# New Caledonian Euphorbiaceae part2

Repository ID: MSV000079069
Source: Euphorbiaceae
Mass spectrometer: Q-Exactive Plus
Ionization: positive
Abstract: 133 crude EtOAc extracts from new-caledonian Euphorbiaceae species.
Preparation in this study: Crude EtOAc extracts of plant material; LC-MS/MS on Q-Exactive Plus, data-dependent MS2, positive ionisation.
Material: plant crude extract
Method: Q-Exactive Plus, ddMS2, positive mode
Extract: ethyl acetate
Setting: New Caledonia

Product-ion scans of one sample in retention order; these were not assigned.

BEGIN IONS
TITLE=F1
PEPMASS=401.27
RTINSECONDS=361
63.9167 5
63.9205 12
283.2627 100
301.1767 14
END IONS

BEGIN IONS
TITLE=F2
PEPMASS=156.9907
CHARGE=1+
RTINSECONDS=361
74.9380 32
92.9484 10
97.0079 7
106.9922 17
115.9642 100
125.0026 19
133.9746 18
END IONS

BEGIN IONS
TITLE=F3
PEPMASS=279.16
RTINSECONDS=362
57.0706 27
67.0548 15
69.0705 7
81.0703 20
93.0703 9
95.0859 16
99.0446 5
109.1015 9
121.1015 5
149.0233 100
END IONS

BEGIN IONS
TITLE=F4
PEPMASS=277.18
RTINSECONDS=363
67.0548 20
69.0705 18
79.0547 22
81.0704 36
93.0703 45
95.0859 18
107.0858 31
121.1014 18
135.1168 17
137.0597 100
END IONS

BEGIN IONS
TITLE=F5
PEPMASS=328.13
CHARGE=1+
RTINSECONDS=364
311.0908 4
312.0991 69
313.1025 26
328.1260 100
END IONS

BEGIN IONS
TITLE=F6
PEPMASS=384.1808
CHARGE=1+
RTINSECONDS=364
286.0718 9
296.0916 69
297.0945 7
300.0852 9
301.0941 18
310.1075 17
316.1179 100
317.1212 7
352.1540 76
353.1571 8
END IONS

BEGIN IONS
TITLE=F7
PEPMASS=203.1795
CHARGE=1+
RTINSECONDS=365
81.0704 30
84.9601 49
95.0859 56
105.0701 35
107.0858 31
109.1014 49
119.0856 48
133.1012 47
147.1167 73
203.1794 100
END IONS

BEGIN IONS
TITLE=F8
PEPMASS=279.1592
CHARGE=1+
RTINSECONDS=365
57.0705 14
67.0548 13
69.0704 7
71.0861 10
81.0703 18
95.0858 20
109.1014 9
121.1012 6
147.1169 6
149.0232 100
END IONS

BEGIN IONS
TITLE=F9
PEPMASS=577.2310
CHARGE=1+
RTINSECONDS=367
109.1014 6
212.0701 5
254.1172 100
255.1200 6
264.0983 11
306.1100 6
336.1201 96
337.1236 8
END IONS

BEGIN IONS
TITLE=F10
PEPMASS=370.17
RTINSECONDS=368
272.0551 67
273.0576 4
286.0709 13
287.0786 100
288.0817 6
302.1020 64
303.1062 4
END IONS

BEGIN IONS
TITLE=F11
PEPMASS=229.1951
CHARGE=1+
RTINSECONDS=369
81.0704 23
93.0702 15
95.0859 27
105.0702 24
107.0858 16
133.1012 20
135.1167 20
147.1167 19
173.1323 38
229.1949 100
END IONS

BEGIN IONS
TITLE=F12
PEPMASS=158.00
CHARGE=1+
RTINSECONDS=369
74.9381 38
76.9335 17
78.9975 12
92.9485 12
97.0080 24
106.9922 72
115.9643 100
117.9597 51
125.0026 77
133.9747 17
END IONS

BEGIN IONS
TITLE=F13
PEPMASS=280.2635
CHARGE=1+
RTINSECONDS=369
55.0550 32
57.0706 34
67.0548 63
69.0705 68
81.0703 96
83.0860 47
95.0859 100
97.1017 37
107.0858 27
109.1014 59
END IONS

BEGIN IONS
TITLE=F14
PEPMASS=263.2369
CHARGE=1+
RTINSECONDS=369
67.0548 64
81.0704 100
93.0703 21
95.0859 100
109.1014 62
121.1013 22
123.1170 27
133.1012 23
245.2260 21
263.2365 25
END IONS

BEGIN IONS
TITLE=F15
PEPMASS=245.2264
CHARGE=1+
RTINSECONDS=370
81.0704 59
93.0702 48
95.0860 65
119.0857 42
121.1013 75
133.1012 79
147.1167 51
161.1324 81
175.1480 51
245.2263 100
END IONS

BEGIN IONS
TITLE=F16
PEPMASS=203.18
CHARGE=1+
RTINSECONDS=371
81.0704 19
95.0860 58
105.0703 25
107.0859 38
109.1015 42
119.0858 23
121.1014 19
133.1013 25
147.1169 47
203.1796 100
END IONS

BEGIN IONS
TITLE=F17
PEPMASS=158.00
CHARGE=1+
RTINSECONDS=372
74.9381 37
76.9335 16
78.9976 12
92.9485 12
97.0079 23
106.9922 65
115.9643 100
117.9597 50
125.0026 77
133.9747 15
END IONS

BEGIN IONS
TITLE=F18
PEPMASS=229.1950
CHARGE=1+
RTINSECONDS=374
81.0703 21
95.0858 22
105.0703 16
107.0857 15
109.1014 18
133.1012 23
147.1166 35
159.1170 16
173.1323 35
229.1949 100
END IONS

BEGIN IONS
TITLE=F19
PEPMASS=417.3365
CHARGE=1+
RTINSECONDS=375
137.0595 23
163.0751 38
177.0908 100
178.0938 6
191.1065 35
283.2628 8
297.2785 10
END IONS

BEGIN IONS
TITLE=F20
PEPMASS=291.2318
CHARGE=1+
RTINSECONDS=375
67.0548 27
79.0548 56
81.0704 56
93.0703 100
95.0858 44
107.0857 83
121.1012 69
133.1012 25
135.1168 87
149.1325 48
END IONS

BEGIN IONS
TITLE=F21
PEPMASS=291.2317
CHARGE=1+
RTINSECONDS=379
67.0548 35
79.0547 53
81.0703 53
93.0702 100
95.0858 44
107.0857 90
109.1012 25
121.1013 80
135.1168 90
149.1324 58
END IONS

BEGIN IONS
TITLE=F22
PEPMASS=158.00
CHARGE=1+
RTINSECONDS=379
74.9381 37
76.9335 16
92.9485 11
97.0079 16
102.0916 10
106.9922 49
115.9643 100
117.9597 52
125.0026 53
133.9747 16
END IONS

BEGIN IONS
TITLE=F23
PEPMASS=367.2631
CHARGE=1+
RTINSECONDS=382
93.0703 78
95.0859 64
105.0703 70
107.0859 85
119.0857 100
121.1014 57
131.0856 70
133.1014 77
145.1014 79
157.1013 59
END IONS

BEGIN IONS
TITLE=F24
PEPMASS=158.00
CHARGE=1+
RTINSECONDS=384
74.9380 37
76.9334 17
92.9484 12
97.0079 15
102.0915 10
106.9921 44
115.9642 100
117.9595 52
125.0025 47
133.9745 17
END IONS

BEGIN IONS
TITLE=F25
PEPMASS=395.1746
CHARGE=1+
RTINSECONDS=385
98.0967 100
182.1538 14
311.1167 50
END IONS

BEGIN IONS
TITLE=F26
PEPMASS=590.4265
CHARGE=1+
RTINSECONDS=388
57.0706 23
71.0861 42
85.1017 26
87.0443 15
89.0601 100
121.0648 28
133.0857 27
147.0804 12
165.0906 11
247.2058 29
END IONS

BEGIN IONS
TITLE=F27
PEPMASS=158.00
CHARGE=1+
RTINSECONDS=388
74.9380 37
76.9335 17
92.9484 12
97.0079 13
106.9922 37
115.9642 100
117.9596 54
125.0026 42
133.9746 17
135.9700 9
END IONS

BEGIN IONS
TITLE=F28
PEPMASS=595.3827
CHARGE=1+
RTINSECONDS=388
89.0605 1
121.1015 1
133.1011 1
134.8336 1
166.0646 1
239.8388 1
276.1895 1
509.2714 2
539.4981 1
595.3810 100
END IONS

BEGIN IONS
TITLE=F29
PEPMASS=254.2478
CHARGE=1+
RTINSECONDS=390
57.0706 49
69.0705 74
71.0861 32
81.0704 41
83.0860 100
95.0859 39
97.1016 73
100.0760 29
111.1170 30
135.1166 35
END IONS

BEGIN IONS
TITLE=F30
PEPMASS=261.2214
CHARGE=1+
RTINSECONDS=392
79.0548 55
81.0704 70
93.0703 100
95.0860 67
107.0858 87
121.1013 82
135.1169 72
149.1325 60
243.2108 50
261.2212 55
END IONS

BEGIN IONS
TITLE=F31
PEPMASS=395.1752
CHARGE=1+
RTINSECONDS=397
98.0968 100
182.1540 14
311.1172 50
312.1203 5
END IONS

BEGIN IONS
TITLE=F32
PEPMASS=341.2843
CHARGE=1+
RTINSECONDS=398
81.0704 100
93.0704 61
95.0860 93
107.0860 80
109.1016 59
119.0859 77
121.1016 79
159.1165 74
173.1327 52
283.2421 54
END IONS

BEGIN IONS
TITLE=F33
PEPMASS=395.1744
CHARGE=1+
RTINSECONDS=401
57.0704 4
63.9705 8
98.0966 100
182.1536 17
311.1163 54
312.1197 4
END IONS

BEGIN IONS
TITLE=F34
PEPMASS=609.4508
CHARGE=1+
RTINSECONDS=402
67.0547 75
79.0546 50
81.0702 100
93.0701 73
95.0857 86
107.0857 54
121.1012 54
145.1008 61
159.1165 58
183.1163 54
END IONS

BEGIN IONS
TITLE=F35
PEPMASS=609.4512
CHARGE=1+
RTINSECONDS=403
67.0548 72
81.0703 100
93.0703 58
95.0858 91
107.0859 58
109.1014 56
119.0857 54
145.1012 51
159.1168 51
197.1324 52
END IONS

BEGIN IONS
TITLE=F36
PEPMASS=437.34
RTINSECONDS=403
75.0445 30
95.0859 5
240.0652 100
254.0809 22
314.1018 49
378.2056 4
END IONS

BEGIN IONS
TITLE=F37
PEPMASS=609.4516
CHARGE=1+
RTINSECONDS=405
67.0548 84
81.0704 100
93.0703 55
95.0859 99
109.1014 59
119.0858 57
121.1014 54
183.1168 70
185.1327 57
197.1326 62
END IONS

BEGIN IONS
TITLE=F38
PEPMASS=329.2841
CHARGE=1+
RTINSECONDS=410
81.0704 75
95.0859 100
107.0858 66
109.1014 77
119.0858 49
121.1013 68
133.1013 48
135.1168 53
147.1168 59
161.1324 51
END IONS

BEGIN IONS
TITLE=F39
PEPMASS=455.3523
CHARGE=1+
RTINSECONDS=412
133.1013 17
135.1170 18
147.1168 17
189.1637 67
207.1743 81
215.1428 21
229.1587 100
233.1534 36
247.1693 34
437.3401 20
END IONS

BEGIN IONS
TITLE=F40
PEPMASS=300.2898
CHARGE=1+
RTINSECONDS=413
57.0705 13
62.0607 100
67.0549 4
71.0861 11
81.0704 8
85.1017 6
95.0858 10
109.1012 7
283.2632 10
300.2882 5
END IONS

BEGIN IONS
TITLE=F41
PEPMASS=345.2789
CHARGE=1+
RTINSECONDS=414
81.0704 79
93.0704 69
95.0859 100
107.0859 91
109.1014 84
121.1014 92
133.1012 58
135.1169 64
147.1169 56
161.1326 65
END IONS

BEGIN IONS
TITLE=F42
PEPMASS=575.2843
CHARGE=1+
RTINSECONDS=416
142.9390 4
239.0866 3
455.3344 33
456.3360 4
495.3273 11
575.2814 100
END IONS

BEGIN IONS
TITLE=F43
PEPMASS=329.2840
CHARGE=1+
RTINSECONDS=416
57.0707 57
69.0705 38
81.0704 100
93.0703 36
95.0860 71
107.0860 50
109.1014 60
121.1015 48
133.1014 39
147.1168 40
END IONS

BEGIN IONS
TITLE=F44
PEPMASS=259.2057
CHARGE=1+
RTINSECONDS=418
69.0705 25
119.0857 40
123.1170 33
133.1012 29
145.1012 29
159.1168 34
161.1324 29
175.1481 100
201.1637 36
259.2056 48
END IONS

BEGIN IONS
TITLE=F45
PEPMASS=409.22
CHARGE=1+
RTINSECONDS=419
269.0680 61
270.0714 14
284.0915 100
285.0947 29
END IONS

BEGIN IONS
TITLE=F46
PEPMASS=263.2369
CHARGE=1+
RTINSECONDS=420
67.0549 67
69.0705 20
81.0704 100
93.0703 21
95.0860 98
109.1015 55
121.1014 24
123.1170 27
133.1013 21
263.2368 22
END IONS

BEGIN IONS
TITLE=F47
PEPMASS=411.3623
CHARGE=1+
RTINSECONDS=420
81.0705 37
95.0860 100
107.0859 59
109.1015 44
121.1015 55
135.1170 38
149.1326 43
163.1482 81
189.1638 34
203.1795 28
END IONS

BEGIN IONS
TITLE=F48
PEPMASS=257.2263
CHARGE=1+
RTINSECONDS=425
95.0859 43
105.0702 71
109.1014 36
111.1171 62
119.0857 34
135.1168 33
147.1167 43
161.1325 56
175.1482 39
257.2261 100
END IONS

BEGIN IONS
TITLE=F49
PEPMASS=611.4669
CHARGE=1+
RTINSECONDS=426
67.0548 87
69.0705 47
81.0704 100
93.0702 67
95.0859 99
109.1015 53
119.0858 49
131.0854 47
133.1011 49
145.1011 59
END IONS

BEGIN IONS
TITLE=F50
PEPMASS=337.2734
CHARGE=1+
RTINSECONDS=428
55.0549 47
57.0342 49
67.0549 52
69.0705 89
81.0703 76
83.0860 65
95.0859 100
97.1015 54
109.1016 53
121.1014 38
END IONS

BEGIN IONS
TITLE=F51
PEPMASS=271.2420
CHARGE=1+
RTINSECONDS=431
81.0704 43
95.0859 64
107.0859 47
109.1014 54
121.1014 51
147.1168 49
161.1325 43
201.1637 53
215.1792 49
271.2418 100
END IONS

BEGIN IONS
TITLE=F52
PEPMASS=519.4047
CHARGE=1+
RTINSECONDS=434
67.0548 58
69.0704 35
81.0704 100
93.0704 57
95.0859 90
107.0858 41
109.1014 38
119.0856 47
121.1012 43
133.1013 34
END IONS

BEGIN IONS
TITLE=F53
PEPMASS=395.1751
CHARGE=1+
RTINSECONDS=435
57.0706 5
98.0968 100
182.1539 19
311.1170 54
END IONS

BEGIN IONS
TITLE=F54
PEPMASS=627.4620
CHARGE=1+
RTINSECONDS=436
67.0548 93
79.0547 49
81.0703 100
93.0703 82
95.0859 81
107.0859 72
109.1015 66
119.0857 45
131.0856 52
133.1012 46
END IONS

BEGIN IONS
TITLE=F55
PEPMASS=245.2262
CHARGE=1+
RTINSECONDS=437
95.0860 37
109.1015 34
121.1014 27
123.1170 29
149.1325 31
161.1325 28
163.1481 41
175.1481 49
189.1638 56
245.2263 100
END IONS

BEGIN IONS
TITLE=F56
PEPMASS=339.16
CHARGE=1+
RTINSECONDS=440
159.0112 21
169.0321 17
171.0112 24
172.9903 26
173.0267 18
176.9855 55
187.0060 39
191.0010 100
201.0217 18
205.0165 27
END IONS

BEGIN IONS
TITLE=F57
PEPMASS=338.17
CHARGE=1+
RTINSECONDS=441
157.0160 21
169.0160 20
170.9954 27
174.9902 57
176.9857 19
185.0110 40
189.0058 100
191.0007 32
199.0264 17
203.0211 25
END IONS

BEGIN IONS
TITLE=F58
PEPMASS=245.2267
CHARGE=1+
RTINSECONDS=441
81.0705 37
95.0860 47
121.1014 37
133.1015 44
147.1169 43
161.1326 46
163.1482 33
175.1483 46
189.1640 38
245.2265 100
END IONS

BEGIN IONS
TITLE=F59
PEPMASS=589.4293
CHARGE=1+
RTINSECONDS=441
81.0704 1
95.0860 1
109.1017 1
393.2118 1
589.4294 100
END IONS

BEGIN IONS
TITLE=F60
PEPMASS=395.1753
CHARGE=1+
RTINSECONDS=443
57.0706 6
69.0705 11
81.0703 4
95.0861 4
98.0968 100
182.1539 15
311.1171 49
END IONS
